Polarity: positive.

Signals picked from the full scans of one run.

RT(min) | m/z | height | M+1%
4.91 | 358.103 | 4.8e2 | 19
4.91 | 703.130 | 4.2e2 | -
4.91 | 734.065 | 3.9e2 | -
4.91 | 379.034 | 3.9e2 | 18
4.91 | 531.016 | 3.0e2 | 22
4.91 | 207.406 | 3.0e2 | -
4.91 | 207.479 | 2.4e2 | -
4.91 | 719.098 | 1.8e2 | -
4.91 | 721.042 | 1.6e2 | -
4.91 | 748.082 | 1.6e2 | -
4.91 | 400.992 | 1.4e2 | 19
4.92 | 394.999 | 3.6e2 | -
4.92 | 436.006 | 3.3e2 | -
4.92 | 325.047 | 1.9e2 | -
4.93 | 690.182 | 4.0e2 | -
4.93 | 435.015 | 2.4e2 | -
4.94 | 350.104 | 1.4e3 | 25
4.94 | 160.038 | 3.5e2 | 9
4.95 | 178.031 | 2.4e2 | -
4.95 | 114.035 | 1.9e2 | -
4.99 | 573.259 | 2.0e2 | 38
5.12 | 184.983 | 1.4e2 | -
5.24 | 520.017 | 1.6e2 | -
5.26 | 537.103 | 1.5e2 | -
5.35 | 143.957 | 2.0e2 | -
5.37 | 575.163 | 2.6e2 | 33
5.66 | 603.269 | 1.4e2 | 40
5.68 | 665.268 | 2.5e2 | 37
5.93 | 635.258 | 2.7e2 | 39
5.96 | 355.107 | 2.9e2 | 29
5.97 | 488.122 | 1.7e2 | 43
5.97 | 545.048 | 1.5e2 | -
5.98 | 325.099 | 3.8e2 | 23
5.98 | 355.110 | 3.3e2 | 25
5.98 | 534.031 | 3.1e2 | 26
5.98 | 337.097 | 2.4e2 | -
5.98 | 236.108 | 2.1e2 | 17
6.09 | 543.196 | 2.2e2 | -
6.23 | 342.255 | 2.0e2 | 27
6.32 | 397.031 | 5.5e2 | 23
6.33 | 543.195 | 3.8e2 | 31
6.33 | 525.185 | 3.4e2 | 30
6.33 | 599.116 | 2.0e2 | 34
6.33 | 191.139 | 1.4e2 | -
6.57 | 397.033 | 2.3e2 | -
7.09 | 163.035 | 3.3e2 | 13
7.14 | 184.982 | 1.5e2 | -
7.28 | 117.958 | 1.6e2 | -
7.46 | 277.232 | 2.3e2 | -
7.46 | 221.170 | 2.0e2 | 17
7.47 | 220.163 | 4.1e2 | -
8.01 | 521.104 | 2.8e2 | 24
8.03 | 408.981 | 1.8e2 | -
8.16 | 477.216 | 1.9e3 | 35
8.35 | 234.092 | 1.7e2 | 18
9.02 | 177.051 | 1.4e2 | 14
9.25 | 288.282 | 1.7e2 | -
10.01 | 253.209 | 2.0e2 | -
10.02 | 337.226 | 2.1e2 | -
10.27 | 253.210 | 1.9e2 | 20
10.97 | 456.666 | 1.7e2 | -
11.37 | 100.505 | 4.8e2 | -
12.14 | 657.214 | 4.7e2 | 57
12.14 | 675.217 | 2.4e2 | 47
12.16 | 674.220 | 1.8e2 | -
12.17 | 673.234 | 3.5e2 | -
12.17 | 637.254 | 1.4e2 | -
12.37 | 674.231 | 1.6e2 | -
12.43 | 689.245 | 2.0e2 | 50
12.43 | 638.261 | 1.7e2 | -
12.44 | 639.267 | 3.6e2 | 42
12.53 | 658.215 | 2.2e2 | -
12.70 | 149.020 | 2.3e2 | -
12.74 | 409.264 | 1.4e2 | -
12.97 | 243.880 | 1.4e2 | -
13.07 | 111.015 | 5.8e2 | -
13.07 | 112.013 | 2.7e2 | -
13.17 | 353.263 | 1.4e2 | 25
13.17 | 353.260 | 1.4e2 | -
13.23 | 638.260 | 1.5e2 | -
13.26 | 656.270 | 1.6e2 | -
13.27 | 640.273 | 2.1e2 | -
13.33 | 689.269 | 1.5e2 | -
13.36 | 243.879 | 1.4e2 | -
13.39 | 639.268 | 3.9e2 | -
13.39 | 673.273 | 1.8e2 | 54
13.40 | 657.278 | 2.6e2 | -
13.51 | 655.264 | 3.0e2 | -
13.56 | 513.346 | 3.7e2 | -
13.56 | 469.270 | 1.4e2 | -
13.56 | 531.358 | 1.9e2 | -
13.57 | 607.245 | 2.8e2 | -
13.57 | 375.158 | 1.4e2 | -
13.58 | 514.351 | 1.4e2 | -
14.00 | 600.406 | 3.2e2 | -
14.03 | 279.227 | 1.4e2 | -
14.10 | 817.456 | 2.2e2 | 49
14.10 | 812.503 | 1.8e2 | 52
14.11 | 655.269 | 1.4e2 | -
14.16 | 672.411 | 1.6e2 | -
14.16 | 600.401 | 4.9e3 | 55
14.16 | 599.397 | 1.8e3 | -
14.16 | 583.402 | 9.2e2 | 47
14.16 | 615.394 | 5.8e2 | -
14.16 | 581.392 | 4.0e2 | 52
14.16 | 597.388 | 2.1e2 | -
14.17 | 633.403 | 6.9e2 | 48
14.17 | 565.392 | 2.9e2 | 48
14.17 | 598.388 | 1.7e2 | -
14.18 | 317.203 | 2.0e2 | -
14.19 | 778.524 | 6.3e2 | -
14.19 | 801.465 | 1.5e2 | -
14.21 | 598.392 | 1.6e2 | -
14.22 | 617.407 | 8.1e2 | 45
14.22 | 616.400 | 6.2e2 | -
14.22 | 779.528 | 3.0e2 | -
14.25 | 383.248 | 2.7e2 | -
14.32 | 573.381 | 1.6e2 | -
14.38 | 654.257 | 1.5e2 | -
14.38 | 655.264 | 4.3e2 | 44
14.40 | 653.250 | 2.6e2 | -
14.55 | 597.402 | 2.0e2 | 52
14.56 | 601.410 | 2.2e2 | -
14.59 | 617.408 | 4.2e2 | 43
14.59 | 600.405 | 3.8e2 | -
14.59 | 256.257 | 1.4e2 | -
14.66 | 264.405 | 2.2e2 | -
14.68 | 221.170 | 4.4e2 | -
14.68 | 559.387 | 1.9e2 | -
14.68 | 278.243 | 1.6e2 | -
14.69 | 262.221 | 2.5e3 | -
14.70 | 263.410 | 3.9e2 | -
14.70 | 264.733 | 1.6e2 | 31
14.70 | 310.232 | 1.5e2 | -
14.71 | 541.378 | 2.7e2 | 43
14.71 | 744.426 | 1.5e2 | -
14.72 | 262.626 | 1.5e3 | -
14.72 | 262.712 | 1.2e3 | -
14.72 | 263.622 | 4.6e2 | -
14.72 | 262.946 | 4.6e2 | 17
14.72 | 263.077 | 3.1e2 | -
14.73 | 263.246 | 2.1e3 | -
14.73 | 263.733 | 7.5e2 | -
14.73 | 264.257 | 4.6e2 | -
14.73 | 261.238 | 4.5e2 | -
14.73 | 264.073 | 3.6e2 | -
14.73 | 277.236 | 3.2e2 | -
14.73 | 799.447 | 2.2e2 | -
14.73 | 222.178 | 2.2e2 | 21
14.73 | 292.222 | 2.1e2 | 26
14.75 | 220.161 | 9.7e2 | -
14.76 | 743.422 | 2.9e2 | -
14.83 | 282.269 | 1.1e3 | -
14.86 | 283.276 | 3.2e2 | -
14.95 | 679.184 | 1.4e2 | 33
14.96 | 677.187 | 2.8e2 | -
14.96 | 644.249 | 2.1e2 | -
14.99 | 1264.500 | 3.4e2 | 45
14.99 | 626.059 | 1.5e2 | -
15.00 | 1861.773 | 1.9e2 | 123
15.00 | 699.256 | 1.6e2 | -
15.00 | 726.265 | 1.6e2 | 46
15.01 | 621.209 | 1.3e4 | -
15.01 | 1241.504 | 1.3e4 | 78
15.01 | 1257.509 | 5.6e2 | 74
15.01 | 703.251 | 4.3e2 | -
15.01 | 719.249 | 1.8e2 | 50
15.01 | 708.255 | 1.8e2 | 62
15.01 | 622.526 | 1.6e2 | -
15.02 | 620.247 | 4.0e3 | -
15.02 | 624.054 | 3.2e3 | 64
15.02 | 623.547 | 2.4e3 | -
15.02 | 624.259 | 2.0e3 | 35
15.02 | 669.246 | 1.3e3 | 48
15.02 | 637.256 | 1.1e3 | 40
15.02 | 671.260 | 9.6e2 | 42
15.02 | 687.256 | 8.6e2 | 40
15.02 | 655.266 | 8.0e2 | 38
15.02 | 636.249 | 4.5e2 | -
15.02 | 1263.498 | 3.9e2 | -
15.02 | 685.244 | 2.9e2 | -
15.02 | 619.246 | 2.8e2 | -
15.02 | 694.277 | 2.4e2 | -
15.02 | 652.246 | 2.2e2 | -
15.02 | 626.274 | 2.2e2 | 55
15.02 | 721.261 | 1.5e2 | 47
15.03 | 622.241 | 1.3e4 | -
15.03 | 621.846 | 8.3e3 | -
15.03 | 621.978 | 7.8e3 | -
15.03 | 623.267 | 7.2e3 | -
15.03 | 622.848 | 6.9e3 | 9
15.03 | 623.029 | 3.0e3 | -
15.03 | 653.251 | 1.5e3 | 49
15.03 | 624.765 | 5.1e2 | 50
15.03 | 635.242 | 3.9e2 | -
15.03 | 991.543 | 3.8e2 | 62
15.03 | 817.436 | 2.3e2 | 53
15.03 | 581.409 | 2.1e2 | -
15.04 | 802.465 | 5.1e2 | 33
15.04 | 689.269 | 3.2e2 | 40
15.04 | 651.240 | 2.1e2 | -
15.04 | 704.256 | 1.9e2 | 65
15.04 | 701.253 | 1.5e2 | 52
15.04 | 1246.510 | 1.5e2 | -
15.04 | 501.347 | 3.5e2 | 34
15.04 | 797.510 | 2.9e2 | -
15.04 | 615.400 | 2.5e2 | -
15.04 | 686.248 | 1.6e2 | -
15.05 | 1240.507 | 4.2e2 | -
15.05 | 743.462 | 2.5e2 | 45
15.05 | 986.587 | 2.1e2 | -
15.05 | 810.523 | 1.3e2 | -
15.07 | 796.507 | 6.1e2 | -
15.08 | 801.461 | 1.0e3 | -
15.09 | 600.410 | 2.8e2 | 43
15.09 | 810.516 | 1.4e2 | -
15.11 | 611.455 | 3.7e2 | 42
15.11 | 659.224 | 1.8e2 | -
15.12 | 643.245 | 5.1e2 | -
15.12 | 799.449 | 3.7e2 | 46
15.12 | 975.547 | 2.7e2 | 49
15.12 | 794.501 | 2.6e2 | 49
15.12 | 313.266 | 1.5e2 | 30
15.13 | 583.422 | 1.3e3 | 45
15.14 | 745.475 | 4.9e2 | 49
15.15 | 785.467 | 1.2e3 | 46
15.15 | 780.518 | 2.2e2 | 49
15.15 | 727.465 | 1.6e2 | 73
15.17 | 687.273 | 1.7e2 | 52
15.18 | 829.494 | 3.7e2 | 46
15.18 | 845.483 | 2.4e2 | 53
15.19 | 840.532 | 1.3e2 | 60
15.20 | 668.273 | 2.9e2 | -
15.21 | 653.246 | 2.0e2 | -
15.22 | 669.277 | 1.2e3 | 44
15.23 | 589.230 | 2.2e3 | 43
15.23 | 610.445 | 1.4e2 | -
15.24 | 627.454 | 1.3e2 | 54
15.25 | 973.534 | 3.7e2 | 56
15.25 | 789.480 | 1.6e2 | 63
15.25 | 780.506 | 1.5e2 | -
15.26 | 599.416 | 5.9e2 | 50
15.26 | 778.507 | 5.9e2 | -
15.26 | 799.428 | 3.9e2 | 48
15.26 | 761.469 | 3.9e2 | 51
15.26 | 609.442 | 3.2e2 | -
15.26 | 806.526 | 1.7e2 | -
15.26 | 659.266 | 1.6e2 | -
15.26 | 757.401 | 1.5e2 | -
15.26 | 615.396 | 1.4e2 | -
15.26 | 783.451 | 1.8e3 | 51
15.26 | 581.407 | 1.3e3 | 40
15.26 | 801.460 | 8.8e2 | 52
15.26 | 796.507 | 6.6e2 | 50
15.26 | 591.241 | 3.2e2 | -
15.26 | 641.255 | 2.5e2 | 46
15.26 | 657.248 | 2.1e2 | 51
15.26 | 501.348 | 1.6e2 | 33
15.27 | 593.251 | 8.6e3 | -
15.27 | 594.266 | 4.6e3 | 28
15.27 | 625.255 | 2.8e2 | 51
15.27 | 817.435 | 2.6e2 | 49
15.27 | 609.264 | 1.4e2 | -
15.28 | 779.512 | 2.9e2 | -
15.28 | 276.263 | 1.7e2 | 26
15.29 | 592.254 | 1.9e3 | -
15.30 | 276.260 | 1.6e2 | 29
15.35 | 786.471 | 4.5e2 | 43
15.37 | 831.456 | 4.1e2 | 46
15.37 | 789.450 | 3.4e2 | 52
15.37 | 799.460 | 2.8e2 | 58
15.37 | 824.536 | 1.8e2 | -
15.38 | 815.476 | 2.7e3 | 48
15.38 | 810.522 | 1.2e3 | 51
15.38 | 745.463 | 2.2e2 | -
15.38 | 613.435 | 2.0e2 | 44
15.38 | 838.553 | 1.8e2 | 65
15.40 | 802.452 | 1.4e2 | -
15.41 | 827.479 | 2.3e2 | 56
15.41 | 822.521 | 1.4e2 | -
15.45 | 271.266 | 2.8e2 | -
15.46 | 783.456 | 8.6e2 | 48
15.46 | 271.268 | 2.6e2 | 21
15.47 | 778.517 | 3.4e2 | -
15.54 | 782.555 | 5.5e2 | 50
15.55 | 451.273 | 1.5e2 | 43
15.56 | 649.398 | 1.8e2 | 50
15.56 | 634.408 | 1.5e2 | 32
15.57 | 617.407 | 9.4e2 | 41
15.57 | 615.398 | 2.5e2 | -
15.57 | 181.117 | 2.2e2 | -
15.58 | 773.503 | 9.1e2 | 49
15.58 | 600.405 | 8.6e2 | 57
15.58 | 589.471 | 4.9e2 | 42
15.58 | 317.203 | 3.0e2 | 22
15.58 | 616.403 | 2.6e2 | -
15.58 | 435.278 | 1.9e2 | 35
15.58 | 599.400 | 5.0e2 | -
15.58 | 815.483 | 4.6e2 | -
15.58 | 383.248 | 3.0e2 | 29
15.58 | 633.404 | 3.0e2 | -
15.58 | 615.390 | 2.4e2 | -
15.58 | 810.521 | 2.1e2 | -
15.59 | 768.546 | 5.1e2 | 50
15.59 | 789.476 | 2.5e2 | 50
15.61 | 827.482 | 2.3e2 | 55
15.67 | 615.486 | 5.3e2 | 48
15.67 | 794.561 | 4.8e2 | -
15.67 | 798.522 | 2.1e2 | -
15.68 | 669.278 | 1.8e3 | 39
15.68 | 668.271 | 5.8e2 | -
15.69 | 803.479 | 3.1e2 | 67
15.69 | 799.520 | 8.3e2 | 51
15.69 | 801.505 | 2.2e2 | -
15.70 | 795.564 | 2.4e2 | 60
15.74 | 637.253 | 1.3e3 | 45
15.75 | 620.251 | 1.9e2 | -
15.77 | 787.483 | 1.9e2 | 49
15.77 | 293.240 | 1.6e2 | -
15.78 | 585.436 | 1.5e2 | 46
15.81 | 803.448 | 1.6e2 | -
15.82 | 824.537 | 1.1e3 | 54
15.82 | 529.379 | 2.2e2 | 33
15.82 | 771.487 | 1.5e2 | 56
15.83 | 829.493 | 1.4e3 | 49
15.83 | 845.468 | 3.5e2 | 48
15.83 | 798.488 | 1.3e2 | -
15.86 | 827.483 | 2.9e2 | 46
15.88 | 583.416 | 1.7e2 | 46
15.88 | 822.521 | 1.4e2 | 53
15.89 | 757.542 | 3.1e2 | 31
15.90 | 785.468 | 3.2e2 | -
15.91 | 639.269 | 1.9e2 | 39
15.91 | 787.471 | 1.5e2 | 53
15.91 | 808.548 | 1.3e2 | -
15.92 | 284.287 | 4.2e2 | 23
15.92 | 669.247 | 1.8e2 | 44
15.92 | 787.460 | 1.7e2 | -
15.93 | 813.499 | 6.2e2 | 53
15.93 | 756.539 | 6.0e2 | -
15.93 | 637.254 | 4.9e2 | 41
15.94 | 611.455 | 7.2e2 | 45
15.94 | 661.289 | 3.2e2 | 43
15.94 | 669.242 | 1.6e2 | -
15.96 | 435.278 | 1.7e2 | 37
15.96 | 616.399 | 1.7e2 | -
15.96 | 316.194 | 1.4e2 | -
15.97 | 600.404 | 7.5e2 | 59
15.97 | 617.408 | 7.3e2 | 40
15.97 | 599.398 | 4.4e2 | -
15.97 | 181.117 | 2.9e2 | 18
15.97 | 317.202 | 2.6e2 | 28
15.97 | 633.403 | 2.5e2 | 45
15.97 | 615.395 | 2.2e2 | -
15.97 | 649.398 | 1.6e2 | -
15.97 | 650.421 | 1.4e2 | -
15.97 | 383.247 | 2.5e2 | -
15.98 | 623.273 | 1.2e3 | 42
15.98 | 451.273 | 1.5e2 | 44
15.99 | 937.570 | 7.2e2 | 56
15.99 | 933.619 | 2.9e2 | 38
16.00 | 622.264 | 3.5e2 | -
16.00 | 953.545 | 1.6e2 | 57
16.01 | 310.301 | 7.5e2 | 27
16.01 | 591.487 | 4.6e2 | 42
16.03 | 811.484 | 7.0e2 | 54
16.03 | 932.615 | 5.4e2 | -
16.03 | 627.449 | 1.6e2 | -
16.04 | 609.439 | 4.9e2 | 44
16.04 | 806.528 | 2.1e2 | 57
16.05 | 827.463 | 1.5e2 | -
16.13 | 843.508 | 3.0e2 | 48
16.13 | 838.557 | 1.8e2 | 52
16.15 | 336.318 | 1.7e2 | 32
16.17 | 147.929 | 3.3e2 | -
16.17 | 149.928 | 3.2e2 | -
16.18 | 600.404 | 2.5e2 | -
16.19 | 780.539 | 4.1e2 | 52
16.19 | 584.410 | 2.4e2 | -
16.19 | 583.403 | 1.7e2 | -
16.19 | 601.413 | 3.0e2 | 43
16.19 | 585.417 | 2.2e2 | 44
16.19 | 567.408 | 1.9e2 | -
16.20 | 583.410 | 1.8e2 | -
16.21 | 101.067 | 4.9e2 | 11
16.26 | 629.268 | 3.9e2 | 40
16.27 | 1235.541 | 2.7e2 | 86
16.28 | 610.339 | 1.5e3 | -
16.28 | 645.241 | 2.1e2 | -
16.28 | 701.271 | 1.8e2 | -
16.28 | 1229.549 | 1.8e2 | 71
16.28 | 705.264 | 1.6e2 | 38
16.29 | 607.007 | 9.8e2 | -
16.29 | 673.277 | 7.4e2 | -
16.30 | 607.845 | 1.1e4 | -
16.30 | 608.833 | 1.0e4 | -
16.30 | 1213.550 | 9.5e3 | 77
16.30 | 1212.546 | 3.4e2 | -
16.30 | 612.537 | 1.7e2 | -
16.30 | 609.271 | 1.1e4 | -
